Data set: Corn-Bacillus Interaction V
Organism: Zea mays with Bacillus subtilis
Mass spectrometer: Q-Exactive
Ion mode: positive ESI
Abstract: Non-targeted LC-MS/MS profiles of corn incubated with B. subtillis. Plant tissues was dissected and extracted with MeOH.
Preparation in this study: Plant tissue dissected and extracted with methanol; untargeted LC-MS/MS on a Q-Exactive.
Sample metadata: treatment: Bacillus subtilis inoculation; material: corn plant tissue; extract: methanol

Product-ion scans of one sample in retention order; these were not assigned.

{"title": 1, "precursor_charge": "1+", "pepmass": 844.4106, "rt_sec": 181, "productMz": [844.4023, 828.4199, 826.4059, 438.2385, 292.2012, 275.1799, 274.1906, 265.1113, 227.1072, 218.1214, 213.1307, 209.0995, 208.0648, 207.0654, 205.1079, 205.0890, 204.1022, 203.1213, 190.0527, 177.0548, 175.0391, 174.0552, 173.0621, 167.0730, 162.0550, 161.0607, 148.0478, 147.0442, 146.0602, 127.0392, 119.0495, 109.0298, 107.0502, 91.0552, 85.0288, 81.0342], "rel_int": [8, 4, 5, 6, 10, 4, 7, 4, 12, 5, 4, 5, 6, 30, 4, 5, 35, 6, 11, 15, 9, 7, 4, 5, 29, 3, 10, 100, 18, 8, 11, 8, 4, 4, 3, 3]}

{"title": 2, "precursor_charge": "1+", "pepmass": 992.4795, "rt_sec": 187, "productMz": [975.4675, 974.4642, 813.4242, 812.4124, 600.2939, 454.2543, 438.2449, 437.2323, 436.2447, 366.1559, 357.1753, 292.2055, 274.1911, 231.1379, 218.1210, 214.1310, 213.1275, 208.0649, 207.0653, 205.1051, 204.1021, 203.1180, 190.0526, 185.1352, 177.0549, 175.0414, 174.0573, 162.0551, 148.0475, 147.0441, 146.0602, 127.0388, 119.0492, 109.0285, 107.0503, 91.0545], "rel_int": [14, 18, 4, 5, 5, 9, 4, 4, 4, 5, 4, 3, 7, 4, 4, 10, 58, 4, 12, 6, 46, 6, 7, 3, 7, 3, 3, 20, 9, 100, 8, 5, 11, 6, 4, 5]}

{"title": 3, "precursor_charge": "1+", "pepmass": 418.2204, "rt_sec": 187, "productMz": [418.2200, 383.1564, 351.1271, 331.1185, 330.1090, 315.0913, 306.1384, 305.1352, 233.0836, 217.0899, 213.1302, 211.1168, 207.0672, 205.0889, 204.1054, 202.1480, 192.1494, 191.1452, 191.0718, 187.0766, 181.0523, 173.0621, 168.0755, 167.0706, 162.0553, 147.0462, 131.0498, 127.0402, 122.0287, 109.1023, 107.0868, 106.0514, 86.0972, 85.0291, 81.0708], "rel_int": [100, 1, 1, 1, 8, 4, 7, 37, 1, 3, 1, 1, 1, 3, 1, 1, 3, 1, 1, 1, 2, 3, 1, 9, 6, 3, 1, 1, 3, 1, 1, 1, 2, 1, 1]}

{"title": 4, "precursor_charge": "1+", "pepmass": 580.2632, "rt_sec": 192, "productMz": [208.0691, 207.0653, 194.0447, 177.0547, 175.0392, 162.0551, 147.0441, 141.0718, 140.0682, 119.0492, 109.0284], "rel_int": [4, 26, 4, 3, 12, 3, 6, 6, 100, 3, 2]}

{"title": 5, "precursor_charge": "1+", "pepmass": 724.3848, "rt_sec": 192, "productMz": [724.3783, 578.3548, 438.2460, 292.2019, 274.1922, 218.1185, 213.1293, 207.0653, 205.1088, 204.1022, 203.1182, 190.0525, 177.0547, 175.0417, 162.0572, 148.0479, 147.0442, 146.0602, 145.0506, 140.0701, 137.0609, 131.0510, 127.0393, 119.0493, 109.0298, 106.0512, 91.0552, 85.0289, 81.0341], "rel_int": [33, 5, 5, 8, 6, 6, 3, 9, 4, 38, 5, 4, 9, 4, 11, 9, 100, 7, 2, 8, 3, 3, 7, 7, 5, 4, 4, 2, 3]}

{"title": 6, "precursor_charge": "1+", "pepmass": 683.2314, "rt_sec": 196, "productMz": [683.2327, 666.2233, 665.2104, 664.2097, 459.1600, 458.1580, 457.1431, 456.1440, 315.0880, 285.0778, 258.0821, 257.0795, 256.0743, 245.0819, 231.1397, 213.1304, 207.0657, 207.0496, 206.0537, 205.0475, 204.1040, 190.0529, 181.0525, 177.0551, 175.0408, 167.0717, 162.0573, 147.0441, 146.0619, 145.0303, 127.0403, 120.0816, 109.0292, 95.0865, 86.0973, 84.0815], "rel_int": [27, 4, 26, 32, 4, 11, 20, 6, 4, 4, 4, 11, 11, 6, 4, 13, 23, 5, 12, 100, 6, 12, 4, 22, 6, 6, 35, 32, 11, 4, 11, 4, 5, 4, 11, 4]}

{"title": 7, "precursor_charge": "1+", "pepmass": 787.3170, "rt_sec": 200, "productMz": [787.3148, 610.2755, 609.2820, 578.2397, 577.2262, 433.1932, 399.1830, 351.1126, 347.1439, 233.0807, 232.0708, 213.1290, 208.0688, 207.0653, 204.1041, 193.0887, 192.0679, 190.0503, 181.0511, 177.0547, 175.0389, 174.0573, 167.0721, 162.0571, 161.0619, 147.0443, 146.0619, 145.0296, 133.0660, 131.0504, 127.0404, 119.0502, 109.0298, 97.0291, 86.0971, 81.0340], "rel_int": [100, 2, 6, 7, 14, 2, 3, 2, 2, 2, 11, 4, 3, 54, 2, 2, 2, 8, 2, 14, 21, 6, 5, 19, 5, 13, 12, 3, 2, 2, 6, 2, 6, 2, 2, 2]}

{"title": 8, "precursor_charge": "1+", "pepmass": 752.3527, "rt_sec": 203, "productMz": [393.2005, 375.1890, 301.0678, 231.1376, 215.1460, 214.1338, 213.1273, 207.0653, 206.0538, 205.0473, 204.1037, 196.0628, 192.0680, 190.0518, 187.1497, 185.1342, 181.0524, 177.0545, 175.0412, 174.0575, 164.0802, 163.0753, 162.0569, 159.1186, 147.0459, 146.0618, 145.0295, 140.0683, 132.0535, 131.0492, 127.0404, 109.0284, 103.0552, 97.0292, 91.0546, 85.0291], "rel_int": [14, 24, 26, 51, 5, 14, 100, 35, 5, 94, 9, 7, 6, 5, 10, 5, 5, 38, 12, 5, 6, 63, 21, 6, 29, 25, 7, 28, 5, 88, 17, 21, 7, 4, 5, 7]}

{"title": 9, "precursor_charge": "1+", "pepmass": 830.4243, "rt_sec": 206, "productMz": [814.4219, 813.4150, 812.4116, 667.3781, 666.3757, 439.2420, 438.2387, 375.1801, 357.1696, 293.2047, 292.2014, 275.1732, 274.1909, 231.1378, 221.1287, 218.1177, 215.1440, 214.1308, 213.1274, 205.1055, 204.1020, 203.1179, 185.1326, 157.1013, 148.0474, 147.0441, 119.0492, 112.1121, 107.0491, 91.0542], "rel_int": [8, 28, 43, 2, 5, 4, 11, 3, 5, 3, 19, 8, 12, 3, 4, 6, 2, 11, 70, 7, 63, 11, 3, 3, 11, 100, 7, 2, 3, 3]}

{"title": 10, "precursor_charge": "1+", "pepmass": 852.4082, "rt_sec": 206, "productMz": [852.4046, 576.5137, 575.5145, 462.2325, 461.2227, 460.2208, 447.3537, 314.1865, 231.1407, 213.1278, 209.0838, 207.0685, 193.0878, 190.0526, 178.0604, 177.0547, 175.0400, 174.0571, 167.0720, 163.0397, 162.0549, 161.0620, 147.0461, 146.0619, 145.0303, 133.0655, 131.0500, 127.0390, 109.1018, 109.0297, 107.0500, 99.0449, 97.0289, 95.0861, 81.0704, 81.0342], "rel_int": [100, 1, 4, 1, 13, 46, 1, 1, 2, 5, 3, 5, 1, 4, 1, 13, 2, 3, 2, 1, 12, 3, 5, 7, 4, 1, 1, 6, 1, 5, 1, 1, 1, 1, 1, 1]}

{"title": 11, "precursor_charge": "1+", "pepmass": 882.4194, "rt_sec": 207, "productMz": [882.4150, 736.3983, 595.1527, 535.1277, 526.3959, 491.2336, 490.2309, 433.1842, 323.0954, 314.1869, 231.1415, 215.1458, 213.1282, 211.1141, 208.0637, 207.0654, 199.0392, 192.0680, 190.0527, 177.0546, 175.0414, 174.0574, 163.0612, 162.0548, 161.0609, 147.0460, 146.0597, 145.0305, 131.0503, 127.0399, 119.0499, 109.0284, 97.0291, 91.0545, 85.0291, 81.0345], "rel_int": [100, 3, 9, 2, 2, 22, 82, 3, 6, 4, 6, 2, 12, 3, 3, 22, 3, 2, 9, 32, 8, 7, 2, 31, 2, 10, 14, 8, 2, 4, 4, 13, 2, 2, 2, 2]}

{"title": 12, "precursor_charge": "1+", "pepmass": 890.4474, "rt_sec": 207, "productMz": [874.4508, 873.4409, 872.4327, 696.3996, 499.2652, 498.2590, 375.1822, 357.1752, 323.2199, 322.2120, 305.1910, 304.2067, 248.1312, 235.1185, 234.1125, 234.0915, 233.1296, 231.1413, 215.1435, 214.1343, 213.1273, 211.1147, 207.0653, 193.0883, 190.0529, 178.0580, 177.0547, 167.0721, 162.0574, 161.0602, 147.0441, 146.0619, 145.0304, 127.0404, 117.0350, 109.0297], "rel_int": [13, 13, 18, 4, 9, 25, 3, 4, 4, 34, 9, 11, 4, 7, 58, 3, 10, 5, 11, 10, 59, 4, 8, 4, 6, 8, 100, 4, 13, 11, 10, 12, 25, 4, 5, 6]}

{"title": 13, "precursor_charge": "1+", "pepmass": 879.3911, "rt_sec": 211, "productMz": [615.2314, 587.2518, 440.1984, 439.1864, 422.1686, 411.1986, 324.1002, 323.0910, 291.0693, 248.1311, 231.1418, 213.1272, 208.0626, 207.0654, 201.0568, 192.0687, 190.0522, 178.0608, 177.0547, 175.0396, 174.0577, 169.0518, 163.0404, 162.0550, 147.0460, 146.0600, 145.0284, 127.0405, 117.0347, 109.0287, 97.0291, 81.0342], "rel_int": [11, 5, 7, 31, 2, 5, 6, 32, 6, 2, 7, 12, 2, 13, 4, 6, 5, 11, 100, 2, 5, 2, 3, 17, 9, 13, 29, 9, 3, 18, 2, 3]}

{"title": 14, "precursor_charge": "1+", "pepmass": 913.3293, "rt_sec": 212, "productMz": [520.2518, 465.1947, 464.1878, 463.1839, 288.1428, 287.1361, 256.0982, 243.0863, 242.0787, 231.1421, 213.1306, 207.0654, 204.1022, 192.0675, 190.0522, 177.0546, 175.0414, 174.0575, 162.0573, 161.0615, 148.0494, 147.0440, 146.0603, 145.0299, 137.0701, 127.0407, 109.0298, 106.0263, 85.0293], "rel_int": [8, 2, 30, 100, 5, 27, 8, 4, 16, 2, 8, 16, 16, 2, 7, 16, 3, 6, 16, 2, 5, 29, 14, 5, 5, 7, 6, 9, 2]}

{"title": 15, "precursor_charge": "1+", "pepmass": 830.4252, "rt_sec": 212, "productMz": [814.4261, 813.4150, 812.4121, 668.4014, 667.3784, 666.3756, 650.3530, 649.3529, 648.3654, 578.2748, 439.2496, 438.2382, 357.1695, 292.2016, 275.1742, 274.1912, 231.1390, 221.1288, 218.1212, 215.1439, 214.1310, 213.1275, 207.0683, 205.1057, 204.1021, 203.1210, 185.1352, 177.0547, 172.1467, 162.0553, 148.0475, 147.0441, 127.0406, 119.0506, 112.1133, 91.0543], "rel_int": [15, 33, 47, 3, 9, 24, 5, 7, 5, 5, 3, 9, 5, 13, 6, 8, 4, 4, 4, 4, 9, 58, 3, 9, 76, 9, 3, 7, 3, 4, 9, 100, 3, 6, 3, 4]}

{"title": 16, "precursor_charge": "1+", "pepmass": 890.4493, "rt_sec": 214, "productMz": [874.4610, 873.4355, 872.4325, 696.3872, 579.1925, 565.2204, 499.2704, 498.2593, 413.1228, 403.1463, 387.1440, 382.1471, 381.1345, 337.1100, 322.2119, 305.1898, 304.2061, 291.1333, 235.1196, 234.1124, 221.0849, 214.1337, 213.1275, 207.0683, 190.0528, 181.0496, 178.0580, 177.0547, 167.0727, 162.0572, 147.0442, 146.0622, 145.0285, 137.0614, 119.0500, 109.0294], "rel_int": [3, 8, 12, 6, 6, 5, 3, 11, 7, 3, 7, 4, 8, 3, 9, 3, 3, 7, 3, 24, 4, 3, 24, 5, 3, 25, 7, 100, 9, 8, 8, 5, 20, 4, 3, 3]}

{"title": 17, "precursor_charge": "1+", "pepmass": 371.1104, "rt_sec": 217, "productMz": [353.1418, 346.0551, 321.1154, 309.1152, 281.1191, 238.1080, 217.0898, 211.1120, 207.0679, 191.1058, 187.0780, 181.0494, 177.0579, 175.0774, 167.0728, 161.0615, 159.0823, 148.0494, 147.0441, 137.0614, 124.0870, 119.0505, 109.0292, 107.0501, 91.0551, 81.0704], "rel_int": [2, 2, 3, 2, 3, 10, 4, 13, 3, 2, 9, 17, 2, 4, 18, 3, 3, 8, 100, 7, 29, 14, 2, 4, 2, 3]}

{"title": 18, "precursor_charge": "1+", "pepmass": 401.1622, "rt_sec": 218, "productMz": [384.1594, 383.1489, 368.1281, 351.1253, 343.1238, 339.1270, 331.1214, 330.1088, 323.1331, 316.0949, 315.0852, 293.0858, 291.1053, 275.1791, 271.1002, 269.0834, 263.1093, 247.0999, 218.0923, 217.0861, 213.1291, 207.0666, 205.0861, 204.1039, 191.0730, 190.0658, 187.0780, 181.0518, 177.0572, 168.0760, 167.0703, 163.0414, 159.0820, 147.0440, 119.0499, 107.0504], "rel_int": [17, 51, 7, 27, 15, 6, 24, 62, 20, 12, 49, 6, 20, 7, 15, 7, 8, 16, 5, 39, 6, 5, 37, 8, 13, 6, 6, 16, 14, 14, 100, 21, 7, 63, 7, 22]}

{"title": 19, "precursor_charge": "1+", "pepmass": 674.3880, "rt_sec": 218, "productMz": [576.5124, 499.2668, 498.2628, 481.2549, 480.2594, 447.3554, 322.2134, 321.0881, 319.2678, 302.2588, 301.2523, 284.2498, 283.2420, 257.2291, 234.1129, 213.1301, 207.0678, 177.0547, 163.0602, 162.0576, 159.0287, 147.1182, 147.0458, 145.0496, 145.0308, 142.0230, 141.0183, 127.0389, 109.1022, 109.0298, 103.0399, 97.0284, 95.0134, 91.0399, 85.0285, 81.0705], "rel_int": [4, 5, 19, 4, 13, 11, 4, 12, 9, 4, 37, 3, 25, 5, 19, 11, 4, 48, 26, 9, 16, 4, 12, 96, 14, 3, 83, 54, 4, 14, 4, 32, 4, 12, 100, 4]}

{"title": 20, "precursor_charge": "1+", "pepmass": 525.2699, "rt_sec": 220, "productMz": [525.2679, 331.0811, 331.0448, 315.0541, 273.8443, 232.1088, 214.1325, 213.1301, 177.0560, 156.9819, 147.0459, 140.0702, 127.0403, 123.1178, 121.0851, 120.0817, 109.0293, 102.0923, 86.0968, 75.0819], "rel_int": [100, 35, 2, 5, 1, 1, 1, 5, 2, 1, 3, 1, 1, 1, 1, 2, 1, 3, 1, 1]}

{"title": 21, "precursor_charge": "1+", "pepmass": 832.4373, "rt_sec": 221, "productMz": [832.4462, 815.4432, 814.4388, 686.4142, 668.3998, 667.4018, 453.1591, 438.2445, 292.2065, 275.1776, 215.1470, 213.1303, 207.2474, 207.0685, 205.1064, 205.0506, 204.1021, 203.1204, 187.1503, 177.0571, 176.0434, 175.0371, 162.0572, 148.0494, 147.0441, 146.0617, 145.0297, 131.0506, 127.0403, 119.0505, 109.1022, 109.0295, 91.0546, 81.0342], "rel_int": [11, 11, 12, 3, 2, 2, 3, 4, 4, 3, 16, 12, 2, 8, 5, 10, 52, 7, 2, 12, 2, 18, 14, 9, 100, 8, 4, 4, 7, 8, 3, 4, 3, 2]}

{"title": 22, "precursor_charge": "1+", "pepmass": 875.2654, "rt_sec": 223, "productMz": [875.2695, 682.3047, 681.3176, 651.2144, 650.1951, 565.2173, 291.1328, 213.1276, 207.0683, 206.0506, 205.0473, 178.0580, 177.0547, 167.0704, 162.0571, 147.0459, 146.0610, 145.0303, 137.0598, 127.0401, 109.0298], "rel_int": [11, 2, 3, 3, 6, 3, 9, 5, 3, 9, 100, 6, 57, 9, 4, 4, 2, 9, 7, 3, 3]}

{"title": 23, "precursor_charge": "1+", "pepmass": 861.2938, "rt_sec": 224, "productMz": [861.2957, 483.1704, 454.1608, 453.1510, 440.1493, 439.1337, 213.1293, 207.0654, 205.0472, 177.0550, 176.0427, 175.0368, 162.0574, 147.0444, 146.0618, 130.0669, 127.0403, 109.0298], "rel_int": [25, 4, 2, 12, 4, 7, 2, 26, 10, 11, 8, 100, 5, 9, 4, 7, 4, 4]}

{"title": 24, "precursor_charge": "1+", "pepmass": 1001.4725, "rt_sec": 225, "productMz": [1001.4797, 910.0327, 447.3482, 218.1191, 213.1309, 208.0638, 207.0651, 205.1075, 204.1051, 193.0877, 190.0512, 181.0509, 177.0552, 175.0416, 174.0566, 167.0716, 162.0571, 161.0621, 148.0487, 147.0440, 146.0619, 145.0298, 143.0880, 131.0510, 127.0399, 119.0507, 109.1028, 109.0297, 91.0552, 81.0342], "rel_int": [26, 3, 4, 3, 15, 3, 17, 3, 23, 3, 7, 3, 17, 3, 4, 5, 24, 3, 4, 100, 14, 6, 2, 4, 4, 11, 2, 10, 3, 3]}

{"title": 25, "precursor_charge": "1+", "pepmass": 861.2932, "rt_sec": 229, "productMz": [861.2972, 660.7959, 638.2365, 637.2358, 467.1761, 453.1592, 447.3526, 440.1414, 439.1429, 232.0728, 215.0700, 213.1301, 208.0630, 207.0654, 205.0501, 193.0871, 181.1089, 178.0600, 177.0548, 176.0419, 175.0368, 162.0569, 150.8268, 147.0444, 146.0612, 145.0299, 140.0691, 137.0610, 127.0400, 109.0293, 95.0861, 88.8927, 81.0345], "rel_int": [32, 3, 4, 4, 3, 5, 3, 3, 8, 3, 3, 15, 3, 16, 13, 3, 3, 8, 34, 9, 100, 12, 3, 20, 4, 5, 3, 5, 5, 4, 3, 2, 2]}

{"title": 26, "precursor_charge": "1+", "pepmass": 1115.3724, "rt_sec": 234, "productMz": [1115.3755, 890.3176, 789.2068, 678.2184, 677.2221, 647.2169, 453.1517, 452.1453, 440.1495, 439.1429, 401.1229, 299.0919, 277.2892, 232.0733, 218.0573, 217.0499, 213.1306, 211.1163, 207.0686, 206.0528, 205.0473, 204.0418, 192.0676, 190.0510, 177.0569, 162.0549, 147.0440, 146.0620, 145.0296, 131.0513, 127.0398, 119.0503, 109.0292, 91.0547, 81.0709, 79.0375], "rel_int": [10, 13, 4, 23, 61, 3, 21, 21, 4, 6, 4, 5, 3, 3, 5, 6, 12, 4, 18, 6, 100, 4, 4, 11, 18, 26, 32, 14, 5, 3, 4, 6, 5, 5, 3, 3]}

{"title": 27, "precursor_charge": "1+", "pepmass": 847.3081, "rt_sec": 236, "productMz": [847.3108, 633.3583, 453.1573, 213.1298, 207.0671, 205.0495, 189.0551, 177.0551, 176.0421, 175.0367, 167.0719, 162.0570, 161.0621, 147.0462, 146.0615, 145.0513, 145.0300, 132.0322, 126.0226, 85.0292], "rel_int": [100, 4, 14, 8, 12, 13, 49, 27, 5, 70, 5, 19, 7, 25, 7, 5, 5, 4, 4, 4]}

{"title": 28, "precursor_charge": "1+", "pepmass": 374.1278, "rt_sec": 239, "productMz": [357.1750, 352.1560, 351.1180, 347.1622, 341.1331, 332.1423, 323.1221, 323.0839, 315.0906, 307.0846, 305.1107, 287.1430, 287.1003, 231.1417, 214.9457, 214.1336, 213.1275, 212.1185, 211.1133, 195.1192, 185.1356, 157.1021, 147.0454, 143.0872, 123.1178, 121.1022, 109.1022, 109.0291, 107.0866, 107.0501, 105.0707, 95.0862, 91.0545, 85.0291, 84.9605, 81.0344], "rel_int": [15, 6, 14, 25, 17, 5, 19, 5, 3, 4, 17, 11, 13, 14, 4, 11, 100, 3, 8, 4, 16, 4, 4, 11, 4, 4, 4, 4, 4, 6, 3, 4, 3, 3, 5, 4]}

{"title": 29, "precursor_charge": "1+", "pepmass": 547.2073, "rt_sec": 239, "productMz": [384.1525, 383.1491, 368.1328, 352.1268, 351.1230, 337.1051, 336.1053, 323.1272, 319.1012, 308.1081, 291.1014, 263.1060, 177.0570, 148.0474, 147.0441, 119.0492, 91.0543], "rel_int": [5, 15, 3, 3, 8, 3, 4, 3, 2, 2, 4, 3, 2, 10, 100, 10, 3]}

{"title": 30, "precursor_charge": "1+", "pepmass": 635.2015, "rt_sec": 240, "productMz": [635.2001, 620.1843, 619.1774, 469.2637, 242.1505, 225.0115, 213.1304, 207.0678, 191.0724, 179.1444, 177.0549, 147.0441, 145.0297, 127.0401, 109.0293, 98.8607], "rel_int": [100, 2, 1, 1, 1, 1, 1, 1, 1, 1, 15, 10, 2, 1, 2, 1]}

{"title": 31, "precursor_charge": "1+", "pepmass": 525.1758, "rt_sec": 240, "productMz": [361.1345, 333.1392, 331.0873, 330.1083, 329.1010, 301.1114, 269.0850, 208.0705, 207.0653, 191.2289, 182.0553, 181.0504, 179.0729, 177.0573, 167.0707, 161.0608, 148.0489, 147.0441, 119.0505, 116.0795, 102.0921], "rel_int": [16, 14, 12, 4, 20, 3, 3, 6, 41, 3, 3, 22, 18, 16, 3, 4, 5, 100, 17, 3, 5]}

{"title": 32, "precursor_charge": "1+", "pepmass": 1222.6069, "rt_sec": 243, "productMz": [1188.5658, 1187.5944, 1186.5890, 813.4117, 812.4124, 666.3757, 649.3512, 648.3599, 375.1798, 357.1685, 292.2023, 275.1752, 274.1905, 231.1387, 218.1179, 214.1309, 213.1275, 211.1122, 205.1052, 204.1021, 203.1176, 185.1321, 177.0547, 171.0806, 157.1013, 148.0475, 147.0441, 143.0858, 119.0492, 109.0286, 107.0491, 91.0542], "rel_int": [2, 5, 6, 3, 7, 5, 4, 2, 3, 7, 4, 2, 4, 3, 4, 16, 94, 2, 5, 47, 7, 5, 5, 3, 4, 10, 100, 3, 12, 2, 6, 5]}

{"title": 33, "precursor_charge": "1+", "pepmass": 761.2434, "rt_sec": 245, "productMz": [447.3538, 372.1228, 371.1124, 213.1306, 209.0841, 207.0655, 191.0706, 184.0760, 181.0495, 177.0576, 148.0475, 147.0441, 127.0404, 119.0493, 109.0294], "rel_int": [2, 6, 24, 6, 4, 12, 7, 4, 9, 8, 10, 100, 5, 9, 2]}

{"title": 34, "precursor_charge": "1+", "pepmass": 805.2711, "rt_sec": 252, "productMz": [787.2689, 623.2224, 416.1487, 415.1365, 398.1348, 397.1355, 385.1348, 383.1178, 371.1192, 365.1081, 353.1067, 337.1089, 323.0923, 236.1032, 235.0963, 233.0844, 217.0892, 213.1300, 207.0676, 191.0717, 182.0555, 181.0495, 177.0573, 167.0706, 163.0400, 161.0616, 156.0792, 148.0491, 147.0441, 146.9836, 145.0302, 119.0493, 91.0548, 86.0972], "rel_int": [2, 3, 3, 12, 3, 11, 8, 3, 11, 9, 3, 3, 2, 2, 14, 10, 8, 3, 8, 3, 8, 70, 9, 18, 3, 3, 3, 8, 100, 4, 3, 15, 4, 2]}

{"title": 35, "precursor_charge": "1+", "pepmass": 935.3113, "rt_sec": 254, "productMz": [631.8299, 456.3848, 447.3542, 418.0857, 385.3633, 377.2642, 371.1174, 257.7272, 223.1852, 213.1292, 207.0683, 193.0879, 192.0765, 191.0700, 190.0532, 181.0510, 177.0562, 167.0719, 163.0777, 161.0598, 158.0466, 148.0526, 147.0441, 133.0667, 131.0492, 119.0505, 105.0711, 103.0555, 91.0549, 78.9745], "rel_int": [2, 3, 3, 2, 3, 2, 6, 3, 2, 9, 13, 4, 11, 91, 2, 3, 5, 4, 15, 28, 2, 4, 100, 14, 18, 12, 10, 13, 4, 2]}

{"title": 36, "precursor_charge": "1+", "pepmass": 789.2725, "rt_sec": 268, "productMz": [633.7231, 628.8964, 625.2436, 383.1142, 371.1189, 369.1376, 329.1064, 325.1120, 314.1202, 238.8244, 207.0690, 207.0517, 205.0884, 191.0730, 184.0745, 181.0523, 177.0569, 174.7889, 173.0614, 167.0702, 163.0771, 161.0608, 148.0495, 147.0440, 145.0299, 131.0503, 121.0658, 119.0504, 117.0341, 91.0548, 91.0500, 81.0342], "rel_int": [2, 3, 2, 2, 9, 4, 3, 3, 2, 3, 10, 2, 3, 12, 2, 18, 8, 2, 2, 15, 2, 3, 11, 100, 3, 3, 2, 12, 2, 6, 2, 3]}

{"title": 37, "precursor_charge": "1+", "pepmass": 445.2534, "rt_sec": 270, "productMz": [369.2145, 368.2079, 335.2629, 279.1256, 189.1468, 188.1434, 171.1189, 161.1341, 147.0455, 143.0872, 133.0648, 127.0403, 119.0870, 106.0735, 105.0699], "rel_int": [2, 8, 2, 2, 16, 100, 5, 3, 2, 5, 84, 4, 7, 2, 40]}

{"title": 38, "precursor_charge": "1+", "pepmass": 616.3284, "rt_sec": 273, "productMz": [584.2703, 541.3071, 534.2598, 471.2769, 470.2772, 469.2726, 390.2282, 384.2614, 358.1633, 352.2392, 340.2332, 335.2092, 277.2183, 256.1367, 231.0458, 212.9087, 185.0401, 147.1183, 147.0457, 144.0115, 137.0974, 116.0175, 95.0862, 93.0707, 91.1062, 91.0557, 81.0707], "rel_int": [4, 5, 4, 7, 35, 100, 4, 4, 14, 4, 5, 5, 4, 31, 13, 3, 3, 3, 11, 3, 3, 4, 4, 3, 3, 4, 4]}

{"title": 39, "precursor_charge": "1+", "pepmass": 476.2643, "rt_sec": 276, "productMz": [298.1410, 297.1324, 297.1020, 279.1273, 151.0776, 147.0455, 134.0682, 133.0648, 89.0606, 81.0344, 80.9485], "rel_int": [8, 31, 3, 6, 2, 6, 11, 100, 2, 2, 2]}

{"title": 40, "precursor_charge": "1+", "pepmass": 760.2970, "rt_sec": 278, "productMz": [575.5122, 384.1520, 383.1490, 368.1273, 352.1302, 351.1289, 337.1113, 323.1332, 319.0993, 291.1042, 231.1051, 229.0886, 185.0790, 184.0732, 167.0725, 148.0493, 147.0441, 119.0503, 107.0501, 91.0545, 86.0969], "rel_int": [6, 23, 87, 11, 3, 8, 2, 3, 2, 2, 7, 6, 9, 41, 9, 8, 100, 8, 3, 2, 3]}
